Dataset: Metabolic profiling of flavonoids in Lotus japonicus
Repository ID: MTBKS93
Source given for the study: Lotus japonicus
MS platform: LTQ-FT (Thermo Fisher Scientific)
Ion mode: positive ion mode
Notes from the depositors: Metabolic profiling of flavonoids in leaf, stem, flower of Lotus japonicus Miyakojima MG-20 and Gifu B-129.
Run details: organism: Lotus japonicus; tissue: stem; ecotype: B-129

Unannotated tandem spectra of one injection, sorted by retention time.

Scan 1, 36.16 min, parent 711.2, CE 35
{"m_z": [317.1, 318.1, 463.0, 464.1, 547.2, 564.9], "intensity": [99, 16, 100, 19, 4, 20]}

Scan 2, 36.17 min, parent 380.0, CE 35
{"m_z": [310.0, 311.0, 311.9, 312.9], "intensity": [21, 42, 100, 11]}

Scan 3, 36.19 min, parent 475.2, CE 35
{"m_z": [173.1, 191.1, 209.3, 227.0, 287.1, 313.2, 327.1, 329.3, 344.1, 355.1, 411.4, 413.0, 417.1, 429.0, 431.2, 438.6, 439.2, 450.8, 456.2, 457.0, 457.9, 458.5, 465.3, 466.4], "intensity": [5, 5, 13, 37, 8, 8, 13, 6, 5, 5, 7, 6, 4, 6, 5, 10, 41, 4, 32, 100, 6, 6, 8, 5]}

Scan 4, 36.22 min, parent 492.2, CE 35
{"m_z": [227.1, 439.0, 456.2, 456.9, 474.2, 474.8], "intensity": [5, 22, 12, 100, 4, 34]}

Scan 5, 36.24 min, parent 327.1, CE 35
{"m_z": [177.1, 283.1], "intensity": [100, 10]}

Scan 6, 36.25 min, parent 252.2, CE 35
{"m_z": [206.1, 207.1, 233.9, 234.9], "intensity": [99, 69, 100, 12]}

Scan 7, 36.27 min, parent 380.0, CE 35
{"m_z": [310.0, 311.0, 311.9, 312.9], "intensity": [22, 39, 100, 13]}

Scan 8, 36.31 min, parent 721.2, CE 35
{"m_z": [251.3, 259.0, 279.2, 291.2, 311.1, 323.1, 325.1, 341.0, 365.0, 529.2, 541.2, 543.2, 556.3, 557.1, 558.2, 559.1, 562.0, 563.0, 588.8, 675.2, 683.9, 687.3, 689.2, 701.1, 701.9, 702.8, 703.5], "intensity": [5, 5, 12, 16, 56, 100, 8, 42, 5, 6, 5, 7, 5, 24, 6, 8, 16, 7, 16, 12, 6, 6, 9, 7, 18, 7, 7]}

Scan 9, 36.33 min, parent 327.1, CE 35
{"m_z": [177.0, 283.2], "intensity": [100, 5]}

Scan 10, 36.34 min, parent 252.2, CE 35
{"m_z": [173.1, 175.2, 206.1, 207.1, 208.2, 234.0, 234.9], "intensity": [4, 7, 32, 100, 9, 27, 7]}

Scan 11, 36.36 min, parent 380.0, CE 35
{"m_z": [310.0, 311.0, 311.9, 313.0], "intensity": [18, 40, 100, 16]}

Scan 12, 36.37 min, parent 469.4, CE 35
{"m_z": [161.2, 177.2, 197.3, 235.2, 304.8, 306.1, 307.2, 311.2, 329.0, 331.3, 337.1, 345.2, 371.1, 379.8, 396.2, 407.3, 415.1, 422.5, 423.1, 424.1, 425.1, 427.1, 431.4, 432.3, 433.1, 434.1, 439.4, 446.9, 448.1, 450.1, 451.1, 452.1, 453.0, 458.9, 459.7, 460.5], "intensity": [5, 8, 7, 24, 9, 20, 17, 17, 13, 8, 8, 5, 6, 7, 6, 9, 6, 11, 10, 15, 11, 9, 8, 7, 12, 16, 7, 6, 12, 100, 65, 41, 11, 7, 6, 6]}

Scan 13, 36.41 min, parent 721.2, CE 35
{"m_z": [251.3, 279.3, 291.2, 311.1, 323.1, 325.2, 341.0, 427.2, 443.1, 511.1, 529.2, 541.1, 543.2, 545.1, 557.0, 558.1, 559.1, 561.3, 562.1, 563.0, 588.0, 588.9, 590.2, 659.2, 671.1, 675.1, 676.1, 683.3, 687.1, 689.2, 690.2, 694.4, 701.3, 702.0, 703.1, 704.3], "intensity": [7, 9, 24, 55, 100, 13, 41, 9, 5, 4, 8, 8, 8, 9, 16, 6, 15, 7, 13, 6, 5, 21, 5, 4, 5, 8, 5, 4, 5, 48, 13, 6, 14, 14, 16, 6]}

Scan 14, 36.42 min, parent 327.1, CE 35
{"m_z": [177.1, 283.1, 309.1], "intensity": [100, 14, 4]}

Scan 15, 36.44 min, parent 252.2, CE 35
{"m_z": [175.0, 206.0, 207.1, 208.2, 211.0, 233.9], "intensity": [6, 5, 100, 7, 7, 6]}

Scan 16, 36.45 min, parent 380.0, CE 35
{"m_z": [309.9, 311.0, 311.9, 313.0], "intensity": [17, 43, 100, 13]}

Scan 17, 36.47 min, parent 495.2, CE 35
{"m_z": [177.0, 301.1, 319.1, 325.2, 331.2, 333.2, 373.1, 413.0, 440.2, 449.3, 451.1, 452.2, 458.6, 459.2, 475.1, 476.3, 477.1, 478.0, 485.2], "intensity": [5, 11, 5, 4, 4, 32, 5, 11, 4, 4, 16, 7, 10, 13, 6, 30, 100, 6, 4]}

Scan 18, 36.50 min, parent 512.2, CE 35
{"m_z": [459.2, 477.1, 493.2, 494.8], "intensity": [4, 100, 5, 75]}

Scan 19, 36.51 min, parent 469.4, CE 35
{"m_z": [161.1, 179.2, 197.1, 229.3, 235.3, 301.1, 306.1, 307.2, 311.1, 312.1, 318.3, 319.1, 329.1, 330.2, 343.2, 361.0, 379.9, 387.2, 388.3, 405.2, 410.0, 414.9, 422.1, 424.1, 425.2, 427.1, 432.3, 433.1, 434.0, 448.2, 449.5, 450.2, 451.0, 452.1, 453.3, 460.8], "intensity": [13, 37, 28, 10, 22, 7, 14, 17, 100, 19, 7, 10, 96, 10, 17, 14, 7, 14, 7, 8, 9, 13, 16, 10, 13, 10, 7, 47, 19, 9, 8, 96, 94, 24, 7, 7]}

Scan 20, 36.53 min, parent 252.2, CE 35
{"m_z": [175.2, 207.1, 208.2, 211.0], "intensity": [4, 100, 11, 7]}

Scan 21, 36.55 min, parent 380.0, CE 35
{"m_z": [310.0, 311.0, 311.9, 313.0, 347.1, 361.0], "intensity": [16, 40, 100, 14, 8, 8]}

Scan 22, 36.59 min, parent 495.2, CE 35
{"m_z": [185.1, 213.1, 214.2, 267.3, 289.3, 301.2, 312.1, 319.2, 332.3, 333.1, 376.3, 387.9, 388.9, 397.5, 399.2, 405.8, 413.3, 433.2, 437.8, 441.2, 449.2, 450.1, 451.2, 452.2, 453.1, 454.3, 457.9, 459.4, 470.5, 471.3, 475.4, 476.1, 477.1, 479.3, 485.0, 489.4], "intensity": [19, 61, 10, 12, 7, 9, 28, 7, 8, 65, 11, 80, 12, 8, 8, 6, 15, 6, 7, 6, 13, 6, 69, 13, 12, 22, 7, 17, 8, 8, 12, 24, 100, 7, 17, 17]}

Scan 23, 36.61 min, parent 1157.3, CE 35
{"m_z": [525.3, 579.2, 667.0, 719.9, 733.1, 802.2, 810.7, 811.6, 812.3, 834.2, 858.8, 869.3, 965.1, 969.1, 976.6, 978.3, 993.3, 995.6, 1000.0, 1006.2, 1010.1, 1011.7, 1042.2, 1049.7, 1109.2, 1111.2, 1113.8, 1114.4, 1115.4, 1121.2, 1125.5, 1127.1, 1137.4, 1139.5, 1140.6, 1157.0], "intensity": [30, 32, 21, 26, 22, 30, 80, 19, 30, 35, 48, 54, 20, 27, 37, 30, 70, 46, 23, 20, 52, 61, 46, 19, 51, 27, 81, 21, 26, 100, 30, 64, 21, 20, 30, 32]}

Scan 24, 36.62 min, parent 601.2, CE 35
{"m_z": [309.1, 455.0, 456.0], "intensity": [8, 100, 24]}

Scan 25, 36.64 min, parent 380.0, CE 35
{"m_z": [310.0, 311.0, 311.9, 313.0, 347.1, 361.1], "intensity": [14, 42, 100, 13, 5, 5]}

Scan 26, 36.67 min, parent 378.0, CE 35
{"m_z": [308.0, 309.1, 309.9, 310.9], "intensity": [6, 22, 100, 13]}

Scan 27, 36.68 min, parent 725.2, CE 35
{"m_z": [287.1, 329.2, 397.2, 415.1, 433.0, 561.0, 578.9, 706.9], "intensity": [21, 6, 11, 11, 100, 8, 78, 4]}

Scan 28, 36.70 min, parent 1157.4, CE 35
{"m_z": [546.1, 667.3, 680.9, 703.2, 723.1, 837.5, 978.0, 997.6, 1050.1, 1077.5, 1124.3, 1125.3, 1138.1, 1138.9], "intensity": [31, 61, 33, 38, 48, 19, 25, 26, 38, 12, 31, 56, 100, 40]}

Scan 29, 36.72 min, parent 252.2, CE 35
{"m_z": [175.1, 207.1, 208.2], "intensity": [5, 100, 6]}

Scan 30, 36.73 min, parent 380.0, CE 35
{"m_z": [310.0, 310.9, 312.0, 313.0], "intensity": [14, 42, 100, 13]}
